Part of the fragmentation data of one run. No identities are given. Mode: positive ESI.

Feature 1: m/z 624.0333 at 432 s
477.988 (5); 540.006 (12); 622.029 (100)

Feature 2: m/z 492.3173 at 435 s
98.976 (5); 110.110 (5); 118.877 (5); 150.940 (5); 155.000 (11); 184.063 (6); 261.030 (5); 320.314 (100); 320.379 (6); 321.316 (29); 322.319 (16); 338.324 (39); 417.974 (5); 418.284 (16); 419.291 (7); 474.310 (12); 475.311 (8); 492.319 (23)

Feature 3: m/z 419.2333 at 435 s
98.978 (15); 109.094 (34); 112.993 (20); 121.093 (22); 135.110 (14); 155.003 (100); 156.007 (22); 165.156 (11); 169.016 (18); 181.019 (10); 247.226 (17); 255.002 (9); 265.238 (13); 295.182 (10); 307.978 (10); 313.198 (9); 321.196 (14); 361.253 (10)

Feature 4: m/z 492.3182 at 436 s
150.937 (5); 155.002 (15); 171.030 (5); 183.068 (5); 184.063 (14); 207.784 (5); 210.206 (5); 231.064 (5); 266.129 (7); 320.314 (100); 321.315 (29); 321.373 (5); 338.324 (34); 339.327 (5); 365.282 (7); 418.283 (12); 475.957 (5); 492.318 (13)

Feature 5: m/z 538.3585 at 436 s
104.101 (14); 124.993 (9); 133.058 (5); 139.016 (6); 165.017 (6); 166.054 (5); 177.117 (5); 182.008 (6); 184.064 (100); 233.140 (7); 237.167 (6); 254.019 (5); 258.094 (7); 265.967 (6); 313.054 (5); 353.066 (5); 520.354 (15); 538.354 (42)

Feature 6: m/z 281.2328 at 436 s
52.903 (10); 103.048 (8); 109.090 (8); 111.048 (11); 121.019 (14); 121.094 (8); 137.087 (8); 139.109 (8); 149.015 (100); 149.126 (8); 150.021 (23); 154.065 (8); 176.919 (7); 180.026 (8); 192.914 (7); 193.118 (11); 218.852 (8); 224.967 (8)

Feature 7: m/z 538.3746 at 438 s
104.103 (12); 111.115 (11); 150.943 (12); 173.135 (12); 184.071 (100); 185.071 (18); 269.925 (12); 283.250 (11); 298.989 (11); 306.991 (13); 337.193 (16); 339.215 (16); 341.156 (12); 355.319 (21); 445.746 (11); 520.360 (20); 535.339 (16); 538.371 (29)

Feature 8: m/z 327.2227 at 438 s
93.076 (12); 109.100 (12); 121.100 (10); 136.938 (10); 147.094 (10); 149.127 (9); 171.075 (9); 181.097 (11); 210.974 (10); 214.095 (11); 229.161 (11); 237.882 (10); 245.026 (10); 245.888 (11); 251.182 (11); 263.230 (11); 293.293 (10); 327.223 (100)

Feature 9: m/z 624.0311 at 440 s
184.072 (5); 477.988 (5); 540.006 (13); 558.015 (5); 622.029 (100)

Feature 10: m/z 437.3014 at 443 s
95.086 (12); 112.999 (100); 114.004 (13); 139.075 (12); 149.136 (12); 151.116 (13); 155.010 (24); 158.991 (12); 169.026 (57); 170.031 (19); 184.075 (15); 187.036 (12); 189.026 (19); 211.059 (12); 232.057 (13); 257.156 (13); 327.231 (16); 435.314 (17)

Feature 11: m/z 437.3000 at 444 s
94.990 (25); 95.087 (10); 96.080 (9); 107.083 (9); 113.000 (100); 136.929 (22); 140.072 (12); 169.024 (75); 174.993 (9); 181.055 (9); 184.070 (15); 200.990 (8); 224.049 (10); 253.095 (9); 255.069 (9); 266.281 (10); 286.964 (8); 322.242 (9)

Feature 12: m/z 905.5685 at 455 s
112.997 (10); 169.023 (89); 170.025 (5); 187.032 (9); 341.297 (100); 342.301 (21); 435.278 (35); 436.281 (8)

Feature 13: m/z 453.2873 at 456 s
112.997 (58); 169.022 (100); 170.025 (4); 187.032 (8); 341.298 (90); 342.301 (21)

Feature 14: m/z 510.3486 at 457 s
109.098 (8); 112.999 (13); 155.008 (7); 169.024 (43); 173.020 (5); 338.336 (21); 339.345 (6); 341.301 (45); 342.302 (9); 369.332 (100); 370.335 (27); 371.336 (9)

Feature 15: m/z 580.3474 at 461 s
95.083 (4); 98.982 (7); 106.046 (4); 135.111 (4); 155.006 (26); 168.955 (5); 173.016 (16); 321.308 (19); 395.342 (100); 396.346 (33); 397.346 (10); 408.339 (22); 409.343 (7); 475.306 (4)

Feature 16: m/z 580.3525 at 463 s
98.983 (9); 106.046 (5); 149.131 (6); 155.007 (20); 173.018 (17); 321.311 (9); 322.318 (6); 377.333 (7); 395.346 (100); 396.350 (24); 397.355 (4); 408.343 (14); 409.348 (7); 475.314 (6)

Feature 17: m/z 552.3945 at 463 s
104.104 (23); 184.071 (100); 185.073 (9); 369.333 (8); 552.395 (20)

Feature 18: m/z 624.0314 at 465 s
477.989 (5); 540.006 (13); 558.014 (5); 622.029 (100)

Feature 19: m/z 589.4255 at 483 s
68.091 (9); 99.045 (5); 99.082 (6); 145.102 (5); 155.015 (7); 163.149 (5); 180.059 (5); 197.043 (5); 199.098 (13); 201.110 (27); 213.071 (5); 229.107 (6); 263.161 (5); 294.317 (6); 392.297 (9); 425.223 (5); 478.325 (5); 589.426 (100)

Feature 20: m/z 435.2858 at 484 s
98.971 (10); 105.065 (11); 109.098 (9); 112.999 (38); 135.121 (11); 150.993 (10); 155.015 (10); 169.025 (100); 179.004 (17); 184.075 (11); 185.008 (11); 187.077 (9); 264.265 (12); 314.140 (11); 340.220 (10); 420.262 (12); 433.293 (13); 433.349 (10)

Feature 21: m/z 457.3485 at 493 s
106.065 (4); 154.949 (4); 169.029 (5); 184.073 (11); 185.080 (5); 213.024 (5); 219.205 (5); 220.212 (4); 280.848 (4); 284.277 (6); 334.241 (4); 346.907 (4); 366.095 (4); 381.183 (4); 396.294 (4); 413.825 (4); 455.298 (5); 457.348 (100)

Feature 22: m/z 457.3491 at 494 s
113.002 (9); 123.114 (5); 133.067 (6); 141.921 (6); 143.001 (5); 143.979 (5); 161.991 (6); 166.997 (5); 170.996 (6); 184.077 (11); 184.982 (6); 240.102 (6); 246.957 (5); 253.076 (6); 339.223 (6); 350.798 (6); 369.193 (7); 457.350 (100)

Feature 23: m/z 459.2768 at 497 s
119.083 (15); 120.085 (17); 124.997 (16); 134.979 (14); 136.925 (14); 168.950 (15); 171.003 (16); 171.908 (14); 184.069 (23); 191.002 (60); 271.224 (14); 273.978 (14); 291.262 (14); 364.224 (15); 365.299 (32); 371.164 (15); 457.343 (19); 459.275 (100)

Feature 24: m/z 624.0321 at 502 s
477.988 (5); 540.005 (14); 558.014 (5); 622.029 (100)

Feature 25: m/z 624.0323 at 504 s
455.985 (4); 475.993 (4); 477.989 (7); 540.005 (14); 558.015 (5); 622.029 (100)

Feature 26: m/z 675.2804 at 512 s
109.098 (13); 128.030 (13); 145.997 (14); 184.074 (100); 241.162 (17); 245.083 (14); 335.095 (14); 343.218 (14); 347.252 (14); 351.151 (14); 351.252 (17); 367.191 (31); 367.276 (14); 368.192 (23); 373.198 (23); 533.599 (18); 535.438 (15); 675.280 (100)

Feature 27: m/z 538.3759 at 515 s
98.980 (5); 155.007 (12); 198.047 (4); 216.058 (7); 366.366 (19); 367.368 (8); 397.360 (100); 398.363 (27)

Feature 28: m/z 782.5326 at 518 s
146.975 (100); 184.065 (47); 441.217 (4); 467.230 (6); 577.492 (32); 578.496 (11); 579.501 (4); 599.476 (59); 600.478 (27); 601.480 (8); 723.461 (55); 724.466 (23); 725.466 (6); 782.531 (64)

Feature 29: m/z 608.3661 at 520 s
98.979 (12); 106.045 (13); 124.119 (10); 155.007 (11); 159.123 (10); 173.012 (23); 184.065 (23); 302.134 (8); 325.195 (23); 326.202 (20); 349.331 (19); 351.237 (10); 384.684 (9); 423.363 (100); 424.364 (38); 436.365 (21); 437.357 (16); 504.816 (8)

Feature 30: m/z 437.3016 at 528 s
94.988 (10); 98.981 (10); 113.000 (100); 129.006 (10); 143.030 (14); 151.011 (11); 166.923 (10); 169.026 (70); 184.072 (24); 184.174 (9); 205.195 (10); 214.035 (11); 223.109 (9); 310.182 (9); 315.306 (12); 326.998 (10); 396.856 (9); 424.302 (10)

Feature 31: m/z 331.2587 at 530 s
91.052 (38); 105.067 (83); 107.082 (28); 109.100 (34); 119.083 (97); 121.059 (26); 121.100 (60); 133.100 (100); 135.115 (32); 147.113 (62); 149.129 (34); 157.099 (27); 161.131 (58); 173.132 (27); 175.146 (67); 249.184 (29); 261.185 (25); 331.257 (63)

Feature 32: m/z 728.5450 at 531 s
87.095 (5); 123.116 (6); 140.953 (5); 146.977 (6); 184.071 (100); 185.073 (8); 263.232 (12); 293.206 (5); 307.289 (6); 337.270 (30); 338.272 (7); 339.290 (7); 340.286 (7); 375.215 (6); 392.283 (13); 393.302 (5); 457.281 (5); 505.349 (5)

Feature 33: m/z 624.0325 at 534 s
477.988 (6); 540.005 (13); 558.016 (5); 622.029 (100)

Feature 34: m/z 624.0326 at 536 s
393.968 (4); 455.986 (4); 477.989 (6); 540.005 (14); 558.016 (5); 622.029 (100)

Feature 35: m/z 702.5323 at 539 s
97.099 (10); 155.106 (10); 161.127 (11); 170.080 (10); 179.179 (11); 184.071 (100); 185.028 (11); 265.249 (15); 266.287 (12); 279.269 (22); 312.257 (13); 336.181 (10); 338.276 (14); 339.284 (62); 340.287 (40); 364.262 (23); 364.921 (10); 439.286 (10)

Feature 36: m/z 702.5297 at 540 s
94.998 (8); 133.100 (8); 184.071 (100); 185.073 (8); 225.192 (8); 271.978 (8); 278.156 (8); 279.265 (16); 285.080 (8); 313.273 (11); 337.269 (13); 339.283 (73); 340.286 (36); 364.252 (20); 365.255 (10); 505.020 (8); 557.401 (9); 563.532 (21)

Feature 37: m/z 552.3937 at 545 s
155.007 (13); 216.061 (15); 221.048 (14); 257.240 (12); 271.146 (13); 295.188 (46); 296.192 (14); 310.997 (14); 313.202 (35); 314.212 (13); 315.200 (12); 331.215 (23); 332.212 (14); 349.220 (22); 377.390 (23); 411.377 (100); 412.380 (45); 413.381 (16)

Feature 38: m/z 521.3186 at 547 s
94.987 (5); 135.108 (5); 155.013 (8); 169.020 (6); 184.073 (15); 188.116 (6); 194.164 (5); 195.190 (6); 239.156 (5); 250.139 (8); 257.148 (5); 270.154 (11); 307.068 (5); 350.373 (10); 413.126 (6); 437.303 (7); 519.391 (5); 521.318 (100)

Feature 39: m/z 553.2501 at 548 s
200.995 (7); 271.053 (7); 287.084 (6); 313.203 (9); 321.081 (6); 331.214 (8); 369.195 (5); 370.331 (5); 376.973 (6); 380.387 (8); 411.381 (18); 412.388 (6); 419.181 (9); 478.323 (12); 489.388 (7); 551.201 (7); 551.348 (7); 553.252 (100)

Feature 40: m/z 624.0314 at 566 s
393.969 (5); 477.988 (6); 540.005 (14); 558.015 (4); 622.028 (100)

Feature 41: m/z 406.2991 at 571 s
103.035 (10); 124.990 (13); 136.915 (11); 150.966 (10); 157.006 (11); 158.989 (12); 170.982 (22); 184.059 (100); 184.975 (10); 186.064 (14); 209.137 (11); 223.078 (12); 263.241 (14); 264.247 (32); 265.251 (10); 271.098 (12); 313.030 (11); 360.299 (32)

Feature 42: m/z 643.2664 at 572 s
110.977 (4); 170.994 (5); 177.091 (4); 184.067 (12); 186.071 (4); 197.128 (4); 199.002 (4); 214.048 (4); 229.187 (4); 232.074 (7); 241.178 (4); 243.170 (4); 335.287 (4); 427.938 (5); 435.048 (4); 464.177 (4); 588.942 (4); 643.269 (100)

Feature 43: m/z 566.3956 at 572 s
98.982 (8); 109.097 (6); 169.185 (4); 173.011 (7); 182.056 (5); 184.068 (4); 185.007 (5); 216.055 (6); 274.921 (5); 295.169 (4); 300.966 (5); 394.392 (20); 397.316 (5); 425.126 (6); 425.382 (100); 426.385 (27); 427.388 (15); 566.389 (7)

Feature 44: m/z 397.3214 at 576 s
95.083 (66); 107.085 (75); 109.097 (71); 135.077 (56); 145.014 (59); 149.129 (53); 157.094 (79); 158.993 (99); 161.129 (53); 184.070 (100); 185.132 (89); 187.022 (57); 189.014 (66); 197.130 (57); 199.022 (94); 313.156 (53); 365.310 (83); 383.323 (81)

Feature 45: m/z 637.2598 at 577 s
147.106 (8); 239.029 (8); 295.089 (5); 336.999 (44); 338.003 (7); 393.058 (48); 394.061 (8); 469.087 (13); 525.142 (43); 526.147 (9); 581.201 (100); 582.204 (41); 583.210 (6); 637.261 (31)

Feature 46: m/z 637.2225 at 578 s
147.097 (8); 239.015 (5); 336.980 (33); 337.981 (4); 393.035 (35); 394.038 (6); 469.056 (8); 525.111 (39); 526.113 (11); 581.167 (100); 582.169 (33); 583.173 (7); 637.222 (30)

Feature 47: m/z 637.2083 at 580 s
147.094 (9); 239.009 (5); 336.972 (37); 337.974 (4); 393.025 (42); 394.028 (6); 469.044 (7); 525.098 (37); 526.101 (9); 581.153 (100); 582.155 (26); 583.157 (5); 637.206 (28)

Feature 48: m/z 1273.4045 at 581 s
581.152 (34); 582.155 (12); 637.205 (100); 638.207 (36); 639.210 (7)

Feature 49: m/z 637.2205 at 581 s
147.096 (11); 239.013 (7); 336.978 (48); 337.980 (6); 393.032 (45); 394.035 (7); 469.052 (9); 525.108 (37); 526.110 (10); 581.163 (100); 582.166 (24); 583.167 (5); 637.218 (25)

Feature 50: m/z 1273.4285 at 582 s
393.030 (4); 526.112 (5); 581.161 (51); 582.163 (21); 637.217 (100); 638.220 (40); 639.221 (9); 659.190 (5)

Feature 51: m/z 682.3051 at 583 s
147.104 (15); 157.090 (16); 182.096 (16); 184.061 (32); 328.252 (16); 336.998 (25); 393.053 (24); 394.052 (16); 526.137 (26); 581.198 (82); 582.197 (100); 582.259 (15); 583.194 (21); 591.471 (15); 637.256 (34); 638.259 (44); 638.398 (17); 639.260 (18)

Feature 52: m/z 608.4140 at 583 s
104.097 (36); 124.989 (9); 154.997 (6); 184.058 (100); 185.063 (10); 258.089 (6); 425.363 (24); 438.366 (5); 590.400 (10); 608.416 (33)

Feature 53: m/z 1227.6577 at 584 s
126.044 (13); 144.053 (10); 168.051 (8); 186.061 (21); 204.070 (97); 264.246 (55); 265.248 (12); 282.257 (8); 366.110 (8); 502.457 (15); 520.466 (100); 521.469 (36); 522.470 (13); 538.478 (10); 682.513 (11); 844.543 (8); 845.553 (8); 1007.591 (9)

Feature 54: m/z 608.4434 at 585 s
104.102 (11); 184.066 (100); 185.069 (8); 258.101 (5); 425.383 (18); 426.386 (5); 590.430 (8); 608.441 (23)

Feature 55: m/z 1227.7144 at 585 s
126.050 (20); 184.067 (8); 186.069 (10); 204.080 (100); 205.081 (11); 264.260 (60); 265.262 (25); 282.268 (14); 366.128 (15); 502.479 (22); 503.480 (10); 520.489 (86); 521.492 (47); 538.500 (8); 682.536 (12); 844.585 (12); 1006.625 (12); 1007.631 (12)

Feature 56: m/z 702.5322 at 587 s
184.070 (100); 247.234 (10); 266.280 (14); 279.268 (11); 313.268 (10); 337.269 (8); 337.331 (9); 339.284 (55); 340.287 (34); 348.019 (9); 358.299 (12); 364.256 (23); 365.260 (9); 367.310 (14); 368.316 (11); 563.528 (9); 659.278 (17); 660.277 (17)

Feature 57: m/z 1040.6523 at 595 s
184.070 (9); 252.264 (15); 254.240 (7); 264.264 (74); 265.263 (25); 272.250 (18); 282.275 (13); 506.483 (18); 507.489 (8); 518.483 (66); 519.482 (21); 520.498 (14); 521.497 (7); 536.494 (100); 537.493 (49); 538.501 (11); 1022.655 (13); 1023.644 (12)

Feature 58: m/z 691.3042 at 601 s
122.108 (2); 138.053 (3); 172.123 (3); 184.072 (7); 187.081 (2); 193.085 (2); 204.081 (2); 233.077 (3); 321.232 (3); 336.188 (3); 409.247 (2); 434.322 (3); 461.350 (2); 483.110 (2); 635.232 (4); 675.023 (2); 688.930 (2); 691.305 (100)

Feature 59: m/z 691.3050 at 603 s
138.055 (5); 161.130 (5); 164.983 (4); 184.073 (11); 197.999 (5); 217.112 (5); 231.130 (4); 264.261 (6); 361.236 (6); 383.005 (4); 388.228 (5); 405.128 (5); 447.213 (5); 459.891 (4); 622.022 (6); 629.448 (5); 635.241 (5); 691.305 (100)

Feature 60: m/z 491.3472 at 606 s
62.049 (8); 112.998 (42); 153.090 (10); 169.025 (100); 170.027 (10); 184.072 (16); 189.051 (8); 192.058 (8); 197.040 (8); 223.092 (10); 233.158 (8); 246.982 (9); 252.979 (8); 264.256 (8); 269.082 (8); 337.122 (8); 341.306 (8); 427.083 (9)

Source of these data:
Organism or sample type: Homo sapiens
Instrument: maXis
Material: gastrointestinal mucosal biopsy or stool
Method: organic extract, maXis
Dataset: Human dataset
